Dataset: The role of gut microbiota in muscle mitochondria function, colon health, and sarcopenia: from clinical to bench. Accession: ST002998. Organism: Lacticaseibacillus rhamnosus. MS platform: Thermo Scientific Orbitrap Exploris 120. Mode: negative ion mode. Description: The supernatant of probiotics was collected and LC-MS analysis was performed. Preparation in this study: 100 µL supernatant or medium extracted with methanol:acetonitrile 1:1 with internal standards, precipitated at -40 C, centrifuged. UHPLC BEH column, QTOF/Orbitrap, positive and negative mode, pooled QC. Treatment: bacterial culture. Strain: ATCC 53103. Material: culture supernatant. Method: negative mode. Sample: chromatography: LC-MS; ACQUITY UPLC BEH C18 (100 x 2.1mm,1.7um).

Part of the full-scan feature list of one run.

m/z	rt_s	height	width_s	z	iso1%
589.1	205	1.2e6	2	-	-
372.1	205	1.1e6	3	-	-
70.4	205	6.1e5	4	-	-
671.1	205	5.1e5	5	-	-
210.0	205	5.0e5	3	-	-
456.0	206	1.2e6	3	-	-
1072.1	206	1.1e6	3	-	-
127.0	206	9.5e5	7	-	-
374.1	206	9.3e5	3	-	-
712.5	206	9.0e5	3	-	-
1038.0	206	7.8e5	4	-	-
73.6	206	7.3e5	3	-	-
620.1	206	5.8e5	3	-	-
920.1	206	5.4e5	3	-	-
1043.1	206	1.5e6	3	1	45
990.1	206	1.5e6	3	-	-
1096.0	206	1.2e6	3	-	-
303.1	206	9.7e5	5	-	-
753.5	206	9.1e5	3	-	-
373.0	206	8.7e5	5	-	-
198.1	206	7.8e5	6	-	-
934.6	206	6.1e5	3	-	-
838.0	206	5.9e5	3	-	-
1120.0	206	5.7e5	3	-	-
794.5	206	5.6e5	3	-	-
920.6	206	5.1e5	3	-	-
973.0	206	4.9e5	4	-	-
806.5	206	3.8e5	6	-	-
698.0	207	1.4e6	5	-	-
780.0	207	1.4e6	5	-	-
245.0	207	1.3e6	3	-	-
1009.0	207	1.3e6	5	-	-
862.0	207	1.1e6	3	-	-
927.0	207	1.1e6	4	-	-
1091.0	207	1.1e6	4	-	-
79.4	207	1.0e6	4	-	-
751.0	207	8.6e5	5	-	-
1149.0	207	8.3e5	3	-	-
944.0	207	8.3e5	3	-	-
698.5	207	8.2e5	3	-	-
1125.1	207	8.0e5	3	-	-
370.0	207	7.3e5	4	-	-
874.0	207	7.0e5	5	-	-
956.0	207	6.9e5	4	-	-
903.5	207	6.8e5	3	-	-
809.0	207	6.7e5	3	-	-
452.0	207	6.4e5	4	-	-
891.0	207	6.2e5	3	-	-
475.1	207	5.4e5	5	-	-
485.0	207	5.2e5	6	-	-
754.0	207	4.5e5	5	-	-
1002.1	207	4.4e5	3	-	-
263.0	208	1.1e6	7	-	-
856.1	208	1.1e6	3	1	30
710.0	208	1.0e6	5	-	-
780.5	208	1.0e6	4	-	-
739.5	208	8.5e5	3	-	-
792.0	208	8.0e5	3	-	-
845.0	208	7.9e5	5	-	-
616.0	208	7.7e5	5	-	-
697.0	208	7.3e5	7	-	-
779.0	208	7.2e5	6	-	-
833.0	208	7.0e5	4	-	-
850.5	208	6.4e5	3	-	-
269.1	208	6.1e5	3	-	-
861.0	208	5.6e5	3	-	-
763.0	208	5.5e5	7	-	-
821.5	208	5.4e5	6	-	-
669.0	208	5.4e5	5	-	-
1173.0	208	5.3e5	3	-	-
751.5	208	4.9e5	3	-	-
768.5	208	4.2e5	3	-	-
619.0	208	4.1e5	2	-	-
294.1	208	3.1e5	8	-	-
82.0	208	3.0e5	4	-	-
505.1	208	1.2e6	2	-	-
587.1	208	1.1e6	2	-	-
423.1	208	1.0e6	3	-	-
183.0	208	6.9e5	3	-	-
681.0	208	4.1e5	4	-	-
616.5	208	3.4e5	3	-	-
72.0	208	2.4e5	7	-	-
341.1	209	1.1e6	3	-	-
615.0	209	5.2e5	7	-	-
158.0	209	4.4e5	4	-	-
495.3	209	3.0e5	4	-	-
226.1	210	1.5e6	2	-	-
710.4	210	1.2e6	4	-	-
187.1	210	8.4e5	5	-	-
87.0	210	5.7e5	5	-	-
213.0	210	5.3e5	2	-	-
340.2	210	5.1e5	5	-	-
485.2	210	4.2e5	3	-	-
403.0	210	2.9e5	2	-	-
343.2	210	2.3e5	3	-	-
569.3	210	1.6e5	3	-	-
394.1	210	1.4e5	3	-	-
724.4	210	4.5e5	3	-	-
481.2	210	2.6e5	3	-	-
274.1	210	2.3e5	3	-	-
339.1	210	2.3e5	3	-	-
574.2	210	1.6e5	3	-	-
298.1	211	1.5e6	3	-	-
147.0	211	1.2e6	3	-	-
242.1	211	8.7e5	3	-	-
438.2	211	8.2e5	2	-	-
75.0	211	8.1e5	3	-	-
247.0	211	5.9e5	3	-	-
193.0	211	5.8e5	5	-	-
429.2	211	4.1e5	3	-	-
297.2	211	3.1e5	3	-	-
239.1	211	3.1e5	3	-	-
466.2	211	3.0e5	2	-	-
323.1	211	2.6e5	7	-	-
358.1	211	2.4e5	3	-	-
313.2	211	1.7e5	3	-	-
392.2	211	1.6e5	8	-	-
582.3	211	1.3e5	7	-	-
445.2	212	1.4e6	3	1	23
512.2	212	8.4e5	3	1	19
523.2	212	8.2e5	3	-	-
319.1	212	4.2e5	5	-	-
590.3	212	2.8e5	3	-	-
945.4	212	2.7e5	3	1	75
415.2	212	2.3e5	5	-	-
379.1	212	1.9e5	5	-	-
374.2	212	8.7e5	5	1	14
241.1	212	6.9e5	4	-	-
633.3	212	6.5e5	3	1	35
273.1	212	4.8e5	6	-	-
175.0	212	3.9e5	3	-	-
666.4	212	3.2e5	3	1	37
583.3	212	2.3e5	3	-	-
157.0	212	1.9e5	13	-	-
691.3	212	9.7e4	7	-	-
516.2	213	7.1e5	3	1	22
441.2	213	5.4e5	4	-	-
393.2	213	4.3e5	4	-	-
144.1	213	4.2e5	5	-	-
227.1	213	4.1e5	3	-	-
391.1	213	1.1e5	5	-	-
443.2	213	1.0e5	7	-	-
109.0	213	6.4e4	8	-	-
262.1	214	7.8e5	4	-	-
400.1	214	5.6e5	3	-	-
422.2	214	5.4e5	5	-	-
287.1	214	4.4e5	7	-	-
330.2	214	3.4e5	9	-	-
505.3	214	3.3e5	5	-	-
463.2	214	2.1e5	7	-	-
215.1	214	2.0e5	3	-	-
182.0	214	1.7e5	5	-	-
444.2	214	1.4e5	5	-	-
690.3	214	1.3e5	3	-	-
309.2	214	1.2e5	5	-	-
128.0	214	1.3e6	7	-	-
272.1	214	1.3e6	5	-	-
299.1	214	1.2e6	3	1	14
455.2	214	1.2e6	3	1	19
285.1	214	8.5e5	3	-	-
556.2	214	6.9e5	3	1	24
378.2	214	6.8e5	3	-	-
428.2	214	6.0e5	3	-	-
559.3	214	6.0e5	3	1	18
221.1	214	5.9e5	3	-	-
329.1	214	5.7e5	3	-	-
256.1	214	5.6e5	3	1	21
590.3	214	4.7e5	3	-	-
232.1	214	4.6e5	6	-	-
238.1	214	4.5e5	3	-	-
253.1	214	4.1e5	4	-	-
326.1	214	3.8e5	12	-	-
719.3	214	3.2e5	3	1	54
83.0	214	3.1e5	3	-	-
135.0	214	3.1e5	10	-	-
337.1	214	2.9e5	4	1	30
493.2	214	2.3e5	5	-	-
596.2	214	2.3e5	3	-	-
336.1	214	2.2e5	6	-	-
275.1	214	2.0e5	5	-	-
410.1	214	1.9e5	5	-	-
472.2	214	1.6e5	7	-	-
681.3	214	1.5e5	5	-	-
790.9	214	1.5e5	3	-	-
234.1	214	1.3e5	5	-	-
790.4	214	1.3e5	5	-	-
661.3	214	1.3e5	6	-	-
643.3	214	1.1e5	6	-	-
462.2	214	8.4e4	5	-	-
894.4	214	8.3e4	7	-	-
495.7	214	8.1e4	4	-	-
572.2	214	7.3e4	7	-	-
335.1	214	6.3e4	4	-	-
270.1	214	5.4e4	7	-	-
703.3	215	9.7e5	5	1	42
519.3	215	8.9e5	5	1	29
278.1	215	8.7e5	11	1	10
129.0	215	7.8e5	3	-	-
586.3	215	7.7e5	5	1	36
609.3	215	7.2e5	3	1	27
577.3	215	6.1e5	4	-	-
668.3	215	5.0e5	3	1	34
577.8	215	4.3e5	3	-	-
261.1	215	4.1e5	3	-	-
85.0	215	3.8e5	4	-	-
470.2	215	3.5e5	3	-	-
458.2	215	3.5e5	3	-	-
682.3	215	3.3e5	3	-	-
602.3	215	3.3e5	5	-	-
146.0	215	3.2e5	9	-	-
738.3	215	3.1e5	3	-	-
511.3	215	2.7e5	3	-	-
716.3	215	2.6e5	3	-	-
605.3	215	2.2e5	5	-	-
684.3	215	2.1e5	3	-	-
580.3	215	2.0e5	4	1	47
236.1	215	1.8e5	9	-	-
538.2	215	1.8e5	4	-	-
86.0	215	1.7e5	7	-	-
626.3	215	1.6e5	3	-	-
154.1	215	1.6e5	5	-	-
541.2	215	1.6e5	5	-	-
237.1	215	1.5e5	4	-	-
551.2	215	1.5e5	4	-	-
434.2	215	1.3e5	4	-	-
492.1	215	1.3e5	3	-	-
421.7	215	1.2e5	3	-	-
138.0	215	1.2e5	7	-	-
271.1	215	1.1e5	9	-	-
332.1	215	1.1e5	3	-	-
242.1	216	1.1e6	3	-	-
344.1	216	8.7e5	3	-	-
158.0	216	6.6e5	4	-	-
477.1	216	5.8e5	3	-	-
475.2	216	4.4e5	5	-	-
168.0	216	3.6e5	3	-	-
267.1	216	3.6e5	5	-	-
288.1	216	3.3e5	4	-	-
264.1	216	2.8e5	3	-	-
427.2	216	2.6e5	3	-	-
460.2	216	2.3e5	3	-	-
431.2	216	2.2e5	6	1	47
604.3	216	2.1e5	5	-	-
249.0	216	1.7e5	4	-	-
515.1	216	1.6e5	4	-	-
991.5	216	1.5e5	2	-	-
214.1	216	1.4e5	10	-	-
639.3	216	1.2e5	4	-	-
331.1	216	1.2e5	6	-	-
631.3	216	1.1e5	4	-	-
328.1	216	1.0e5	6	-	-
396.1	216	1.0e5	5	-	-
269.2	216	9.4e4	20	-	-
363.1	216	8.5e4	5	-	-
665.3	216	8.2e4	9	-	-
110.0	216	7.7e4	8	-	-
580.8	216	6.4e4	5	-	-
254.1	216	1.5e6	3	-	-
611.3	216	7.2e5	4	-	-
220.1	216	3.0e5	7	-	-
528.2	216	2.7e5	3	-	-
606.3	216	2.5e5	4	-	-
486.2	216	2.1e5	5	-	-
676.8	216	2.0e5	4	-	-
328.1	216	2.0e5	6	-	-
500.2	216	2.0e5	6	-	-
564.3	216	1.5e5	7	-	-
648.3	216	1.4e5	4	-	-
416.1	216	1.3e5	3	-	-
153.0	216	8.9e4	11	-	-
530.2	216	8.1e4	4	-	-
514.2	216	8.1e4	9	-	-
597.1	216	7.6e4	3	-	-
573.3	216	6.7e4	5	-	-
217.1	217	5.4e5	7	-	-
414.2	217	4.7e5	3	-	-
360.2	217	4.5e5	5	-	-
676.3	217	4.4e5	5	-	-
404.1	217	3.9e5	3	-	-
457.2	217	3.6e5	5	-	-
483.1	217	3.2e5	3	-	-
546.2	217	2.7e5	5	-	-
521.2	217	2.6e5	3	-	-
484.2	217	2.3e5	3	-	-
649.2	217	2.1e5	3	-	-
501.2	217	2.1e5	3	-	-
413.1	217	1.7e5	8	-	-
620.2	217	1.7e5	3	-	-
487.2	217	1.3e5	3	-	-
532.2	217	7.7e4	5	-	-
240.1	218	1.0e6	3	-	-
346.2	218	6.5e5	6	-	-
303.1	218	6.2e5	3	-	-
376.2	218	5.0e5	3	-	-
228.1	218	3.4e5	4	-	-
449.2	218	2.3e5	6	-	-
189.0	218	1.7e5	5	-	-
384.1	218	1.5e5	3	-	-
502.2	218	1.5e5	4	-	-
598.3	218	9.2e4	4	-	-
635.3	218	8.9e4	4	-	-
327.2	218	8.7e4	11	-	-
183.0	218	8.6e4	7	-	-
224.1	218	6.4e4	12	-	-
687.3	218	4.1e4	9	-	-
669.3	218	3.6e4	4	-	-
751.4	218	1.3e6	3	1	39
612.3	218	1.1e6	3	1	42
375.2	218	7.5e5	3	-	-
209.1	218	7.5e5	3	-	-
381.2	218	6.7e5	7	-	-
375.7	218	3.0e5	3	-	-
282.1	218	2.8e5	3	-	-
305.6	218	2.7e5	3	-	-
829.4	218	2.3e5	3	1	37
693.3	218	1.8e5	5	1	32
804.4	218	1.7e5	2	-	-
376.7	218	1.6e5	3	-	-
537.2	218	1.5e5	6	-	-
714.3	218	1.5e5	5	-	-
815.4	218	9.9e4	7	-	-
584.3	218	9.5e4	9	-	-
989.5	218	8.5e4	3	-	-
397.1	218	8.4e4	6	-	-
96.0	218	8.3e4	8	-	-
365.1	219	1.1e6	4	1	24
554.3	219	8.1e5	3	1	23
852.4	219	6.7e5	3	1	41
260.1	219	5.9e5	3	-	-
441.2	219	4.9e5	3	1	23
467.2	219	3.4e5	4	-	-
733.3	219	3.2e5	3	1	41
364.1	219	3.1e5	3	-	-
448.2	219	2.9e5	5	-	-
356.2	219	2.5e5	4	-	-
140.0	219	1.7e5	5	-	-
447.2	219	1.4e5	7	-	-
412.2	219	1.2e5	4	-	-
277.1	219	8.9e4	4	-	-
426.1	219	5.8e4	3	-	-
646.3	219	5.1e4	5	-	-
305.1	220	7.7e5	3	-	-
215.1	220	7.1e5	3	-	-
143.0	220	5.1e5	4	-	-
382.1	220	3.5e5	3	-	-
368.1	220	2.6e5	3	-	-
323.1	220	2.6e5	3	1	30
284.1	220	2.5e5	3	-	-
591.3	220	2.2e5	5	-	-
325.1	220	1.6e5	4	-	-
571.1	220	1.6e5	3	-	-
570.3	220	9.6e4	10	-	-
493.2	220	7.8e4	4	-	-
436.1	220	7.5e4	8	-	-
353.1	220	6.5e4	4	-	-
594.3	220	6.0e4	6	-	-
125.0	220	1.4e6	3	-	-
302.1	220	1.2e6	4	-	-
231.1	220	1.1e6	3	1	20
337.1	220	1.1e6	3	-	-
225.1	220	1.1e6	3	-	-
316.1	220	9.0e5	3	-	-
308.1	220	8.3e5	3	-	-
186.0	220	7.5e5	3	-	-
87.0	220	7.5e5	8	-	-
373.2	220	6.8e5	4	-	-
258.1	220	6.1e5	3	-	-
361.1	220	6.1e5	4	-	-
710.3	220	5.8e5	3	1	28
393.1	220	4.3e5	2	1	26
283.1	220	4.0e5	4	-	-
251.1	220	3.5e5	3	-	-
590.8	220	3.5e5	5	-	-
408.2	220	3.4e5	4	1	15
72.0	220	3.0e5	3	-	-
261.1	220	2.7e5	4	-	-
285.1	220	2.7e5	3	-	-
505.3	220	2.5e5	4	-	-
289.1	220	2.5e5	3	-	-
377.2	220	2.4e5	3	-	-
677.3	220	2.3e5	3	1	39
265.1	220	2.3e5	3	-	-
667.3	220	2.1e5	3	-	-
603.3	220	1.9e5	5	-	-
674.3	220	1.7e5	3	-	-
266.1	220	1.7e5	3	-	-
473.2	220	1.6e5	4	-	-
276.1	220	1.6e5	3	-	-
95.0	220	1.6e5	9	-	-
248.0	220	1.4e5	3	-	-
545.3	220	1.3e5	5	-	-
647.3	220	1.2e5	5	-	-
488.2	220	1.2e5	4	-	-
380.1	220	1.1e5	9	-	-
762.4	220	1.1e5	3	-	-
479.2	220	1.1e5	6	-	-
396.2	220	9.1e4	13	-	-
1046.5	220	7.7e4	4	-	-
424.1	220	7.6e4	3	-	-
608.3	220	6.6e4	5	-	-
